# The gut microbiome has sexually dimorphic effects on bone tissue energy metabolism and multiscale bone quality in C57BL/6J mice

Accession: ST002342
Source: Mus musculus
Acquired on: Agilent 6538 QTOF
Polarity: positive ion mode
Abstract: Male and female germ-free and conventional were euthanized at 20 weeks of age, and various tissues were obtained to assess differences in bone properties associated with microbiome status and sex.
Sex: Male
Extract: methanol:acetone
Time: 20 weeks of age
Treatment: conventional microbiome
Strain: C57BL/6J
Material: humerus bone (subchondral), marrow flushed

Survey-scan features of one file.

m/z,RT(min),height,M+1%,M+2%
102.951,6.84,7.8e3,-,-
101.962,6.84,7.7e3,-,-
480.338,6.89,1.1e4,-,-
568.330,6.93,4.0e5,32,-
590.311,6.93,1.2e5,33,13
570.346,6.93,4.8e4,25,13
604.326,6.93,1.9e4,54,-
606.286,6.93,1.2e4,-,-
240.095,6.93,1.2e4,-,-
303.643,6.93,1.1e4,-,-
311.628,6.93,1.1e4,39,-
524.361,6.96,1.6e5,29,5
544.330,6.96,1.0e5,30,-
546.344,6.96,6.5e4,30,-
566.317,6.96,2.2e4,36,-
184.070,6.96,1.2e4,-,-
522.348,6.98,1.2e5,26,-
111.940,6.98,1.1e4,-,-
496.331,7.02,6.2e5,26,5
518.318,7.02,1.8e5,27,-
520.331,7.02,1.3e5,28,-
104.104,7.02,1.0e5,6,-
542.311,7.02,3.7e4,28,-
312.021,7.02,3.5e4,-,-
534.291,7.02,1.6e4,-,-
239.234,7.02,9.7e3,-,-
596.257,7.02,9.0e3,-,-
279.642,7.02,7.3e3,-,-
111.513,7.02,7.2e3,-,-
267.642,7.05,4.1e4,22,-
494.319,7.05,2.7e4,-,-
314.027,7.05,1.1e4,-,-
516.301,7.05,9.9e3,-,-
148.529,7.05,9.9e3,-,-
586.228,7.05,8.7e3,-,-
580.281,7.05,7.2e3,-,-
175.118,7.07,9.0e3,-,-
510.383,7.09,9.6e3,-,-
508.366,7.11,3.4e4,31,-
220.100,7.11,2.3e4,-,-
468.303,7.11,1.1e4,-,-
626.342,7.11,1.1e4,67,-
530.351,7.11,9.0e3,-,-
198.121,7.14,7.6e3,-,-
482.353,7.16,6.1e4,25,-
504.336,7.16,1.5e4,35,-
506.353,7.16,8.9e3,-,-
154.129,7.16,8.2e3,-,-
118.907,7.18,1.2e4,-,-
648.352,7.32,7.7e3,-,-
138.097,7.61,3.2e4,-,-
156.074,7.61,8.4e3,-,-
114.914,7.61,7.3e3,-,-
130.084,7.64,8.3e3,-,-
110.067,7.66,4.5e4,7,-
188.914,7.70,1.7e4,-,-
230.884,7.70,1.0e4,-,-
214.915,7.75,1.1e4,-,-
101.948,7.77,6.0e4,-,-
109.073,7.77,1.7e4,-,-
241.125,7.77,1.2e4,-,-
138.101,7.98,2.9e4,-,-
122.961,8.23,8.4e4,-,-
138.101,8.36,2.6e4,-,-
109.940,8.41,9.0e4,-,-
113.961,8.57,1.3e4,-,-
107.947,8.57,7.5e3,-,-
138.101,8.59,2.4e4,13,-
112.954,8.91,9.7e3,-,-
138.097,8.98,2.2e4,-,-
104.104,9.27,2.5e4,8,-
258.107,9.27,9.1e3,20,-
138.101,9.54,2.1e4,14,-
138.101,10.11,1.6e4,-,-
138.101,10.66,1.6e4,-,-
156.887,10.93,8.1e3,-,-
136.927,11.31,7.7e3,-,-
138.101,11.79,1.3e4,-,-
138.097,12.27,9.8e3,-,-
118.919,12.43,8.6e3,-,-
138.097,12.56,1.1e4,-,-
138.097,12.99,9.2e3,-,-
138.097,13.43,9.0e3,-,-
124.086,13.45,1.1e5,-,-
138.101,13.54,7.9e3,-,-
138.101,13.97,8.0e3,-,-
138.097,14.65,7.9e3,-,-
124.082,15.72,7.1e4,-,-
124.086,17.17,4.1e4,-,-
113.006,17.72,1.0e4,-,-
106.001,17.76,7.0e4,-,-
194.932,18.06,1.0e4,-,-
131.999,18.26,2.2e4,-,-
120.968,18.51,7.8e3,-,-
140.956,18.56,9.9e3,-,-
141.957,18.58,1.0e4,-,-
131.927,18.58,8.1e3,-,-
104.005,18.76,3.1e4,3,-
100.928,18.92,9.1e3,-,-
122.961,18.94,1.0e5,-,-
